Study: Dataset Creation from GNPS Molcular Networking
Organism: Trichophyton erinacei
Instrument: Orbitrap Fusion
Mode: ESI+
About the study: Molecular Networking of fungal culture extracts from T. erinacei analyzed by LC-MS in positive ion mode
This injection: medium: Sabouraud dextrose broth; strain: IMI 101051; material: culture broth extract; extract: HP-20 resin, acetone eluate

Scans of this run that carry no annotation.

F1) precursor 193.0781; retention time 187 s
70.0181|1.000 105.1330|0.088 146.1321|0.070 146.9800|0.123 148.0061|0.272 148.9011|0.088 150.0561|0.087 151.0190|0.107 152.0721|0.068 163.0631|0.095 164.1511|0.187 165.0760|0.652 166.0650|0.073 174.0581|0.060 175.1091|0.963 176.1421|0.048

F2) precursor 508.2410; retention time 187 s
283.1041|0.063 340.1251|0.112 366.1041|0.069 393.1640|0.068 411.1541|0.064 421.1861|0.048 437.2081|0.163 451.1611|0.229 480.2021|0.180 490.1990|1.000 491.2291|0.206

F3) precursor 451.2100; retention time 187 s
226.1411|0.128 255.1511|0.102 283.1660|0.204 309.1230|0.236 354.1830|0.326 355.0050|0.083 364.2381|0.247 365.0990|0.060 366.1920|0.073 380.1611|0.453 381.1811|0.078 406.1780|0.297 407.0881|0.061 422.0811|0.075 423.2220|0.744 424.2080|0.288 433.2080|1.000 434.1750|0.379

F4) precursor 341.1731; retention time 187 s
116.0930|0.180 141.0750|0.128 169.1021|0.558 173.1041|1.000 173.9991|0.057 226.1351|0.666 227.0041|0.066 244.1780|0.161 245.2450|0.040 254.1761|0.285 295.1630|0.063 312.0650|0.137 321.9770|0.048 323.0840|0.226

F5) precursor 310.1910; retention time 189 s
120.1521|0.084 132.0861|0.049 166.0231|0.244 178.0901|0.087 264.1440|0.250 282.1431|0.138 292.1200|1.000 293.0620|0.124

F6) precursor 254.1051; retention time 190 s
71.9391|0.058 155.0171|0.297 225.2460|0.110 226.1250|1.000 226.7681|0.057

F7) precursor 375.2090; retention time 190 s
231.2031|0.116 309.1831|0.670 339.1890|0.069 356.3210|0.047 357.1820|1.000 358.1660|0.045

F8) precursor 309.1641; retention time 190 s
150.0591|0.253 164.0901|0.354 196.1211|0.311 210.1381|0.224 211.0010|0.040 263.1711|1.000 264.1200|0.217

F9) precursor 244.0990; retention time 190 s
171.0991|0.144 198.0781|1.000 199.1040|0.144

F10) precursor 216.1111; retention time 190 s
97.0441|0.535 118.0430|0.378 119.1550|0.290 120.1231|1.000 130.1130|0.639 145.0761|0.264 156.0111|0.122 157.0640|0.132 158.0690|0.290 158.9071|0.099 160.0961|0.167 170.1601|0.261 171.1151|0.245 174.0940|0.215 187.0120|0.143 188.1511|0.728 198.0911|0.904 199.0751|0.877

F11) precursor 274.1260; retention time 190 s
202.0601|0.211 210.0781|0.080 214.1341|0.117 215.0860|0.135 216.1160|1.000 217.0951|0.235 227.0351|0.093 228.1010|0.561 230.0800|0.135 230.9891|0.104 232.1040|0.103 244.0460|0.163 245.0160|0.078 246.1330|0.221 247.0091|0.182 256.0811|0.494 257.1201|0.433 258.0680|0.088

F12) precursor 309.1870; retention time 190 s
150.0931|0.295 164.0451|0.302 196.1231|0.304 210.0881|0.243 211.0521|0.040 263.1870|1.000 264.1311|0.192

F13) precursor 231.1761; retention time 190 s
72.0971|0.205 86.0961|1.000 118.0870|0.132 132.0880|0.134 185.1821|0.358 188.1511|0.048 202.9841|0.100 213.2580|0.155

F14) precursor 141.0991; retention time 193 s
70.0821|0.693 96.0591|1.000 97.9900|0.063 113.0951|0.954 113.9761|0.047 124.0991|0.053

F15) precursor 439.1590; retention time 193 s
295.1960|0.111 373.1850|0.522 374.1351|0.074 403.1571|0.089 420.3121|0.059 421.1911|1.000 422.1551|0.142

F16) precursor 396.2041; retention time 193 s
211.2181|0.291 306.1370|0.162 322.2010|0.508 331.1211|0.220 336.2300|0.218 348.1561|0.218 349.1701|0.096 350.0851|0.091 352.1571|0.110 353.1530|0.157 360.1351|0.326 361.1251|0.169 366.1851|0.114 368.1761|0.232 369.1841|0.141 377.1190|0.223 378.1991|1.000 379.1690|0.499

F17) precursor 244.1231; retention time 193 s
127.0671|0.378 141.1201|0.241 155.0561|0.979 155.8521|0.041 169.0991|1.000 170.0611|0.056 187.0890|0.078 198.0871|0.147 226.1111|0.182 227.0401|0.134

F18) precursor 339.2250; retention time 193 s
225.0401|0.062 226.1801|0.110 268.0980|0.052 294.1291|0.109 311.2301|1.000

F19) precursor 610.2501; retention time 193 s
189.0321|0.133 250.0351|0.104 268.1861|0.051 286.1530|1.000 287.0880|0.133 325.1481|0.058 422.1721|0.369 423.2141|0.082 456.2130|0.709 457.1341|0.134 535.2090|0.094 553.2181|0.196 554.2001|0.061 592.2701|0.327 593.2250|0.102

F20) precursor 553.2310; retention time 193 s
181.0700|0.040 189.0951|0.230 211.0670|0.058 268.0331|0.105 286.1740|0.818 287.0670|0.081 343.1340|0.311 344.1400|0.041 365.0930|0.094 438.0520|0.075 450.2261|0.072 456.1351|1.000 457.1330|0.313 466.1701|0.236 467.1971|0.076 478.1201|0.054 535.2101|0.054

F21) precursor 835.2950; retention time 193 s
286.1810|0.339 549.1910|0.839 550.1380|0.603 553.2791|0.882 554.2510|0.488 610.1860|0.989 611.2090|0.384 646.2581|0.175 647.1340|0.172 648.3011|0.145 749.2681|0.148 773.2850|0.162 780.1461|0.140 798.3000|0.261 800.4100|0.162 816.3661|1.000 817.2770|0.962 818.2610|0.483

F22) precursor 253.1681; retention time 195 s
138.1240|0.220 182.2101|0.334 183.2211|0.123 194.2190|0.053 210.1681|1.000 211.1690|0.509 212.1141|0.058 225.1871|0.381 226.1831|0.054 236.1611|0.314 237.1691|0.058

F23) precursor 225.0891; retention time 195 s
83.9810|0.052 112.1051|0.130 112.9580|0.066 123.9471|0.081 140.0450|0.146 154.0020|0.094 166.9161|0.058 167.8871|0.061 169.0610|0.101 179.9600|0.122 181.0001|0.069 182.1171|0.193 195.0471|1.000 195.9930|0.107 197.1301|0.318 207.0701|0.091 208.0601|0.049 221.0190|0.152

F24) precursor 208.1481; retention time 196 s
80.9841|0.079 84.0850|0.061 100.1121|0.246 109.0591|0.336 110.1471|0.309 112.0741|0.304 124.1211|0.561 125.1101|0.044 126.0981|0.048 140.0721|0.226 152.0891|0.194 162.0861|0.102 164.0321|1.000 165.0681|0.067 180.1291|0.294 190.0721|0.148

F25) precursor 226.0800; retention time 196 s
84.0581|0.128 96.9791|0.164 100.1131|0.674 112.1221|0.963 113.0131|0.061 120.1561|0.052 136.0901|0.798 140.0511|0.065 162.1181|0.170 164.1390|0.052 178.0411|0.350 179.0181|0.075 190.0560|0.198 196.1381|0.974 197.1190|0.185 198.0521|0.068 208.0911|1.000 209.1151|0.050

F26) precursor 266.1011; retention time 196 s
105.0971|0.210 122.1161|0.053 134.1131|0.314 146.0391|0.044 248.1030|1.000 249.0990|0.058

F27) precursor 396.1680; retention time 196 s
268.1180|0.156 299.1081|0.149 311.2241|0.146 351.1250|0.094 368.1861|0.476 369.1620|0.046 378.1650|1.000 379.1601|0.134

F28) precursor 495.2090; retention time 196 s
250.1351|0.354 285.1240|0.103 339.1261|0.112 380.3210|0.141 382.1551|0.081 396.1230|0.487 398.1501|0.106 429.1551|0.387 450.2431|0.312 451.0201|0.122 458.2451|0.102 459.1641|0.396 466.1051|0.080 467.2321|0.854 468.1801|0.159 476.2551|0.521 477.1841|1.000 478.2061|0.278

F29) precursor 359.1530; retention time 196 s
129.0390|0.050 143.0801|0.168 171.0741|0.489 189.1120|0.325 189.9961|0.057 242.1101|1.000 243.0721|0.097 246.0830|0.113 261.1521|0.060 313.1561|0.248 314.0081|0.047 341.2340|0.253 342.0581|0.054

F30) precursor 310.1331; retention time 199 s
120.1491|0.080 166.0771|0.218 178.1241|0.087 264.1741|0.246 282.1100|0.128 292.1240|1.000 293.0800|0.084
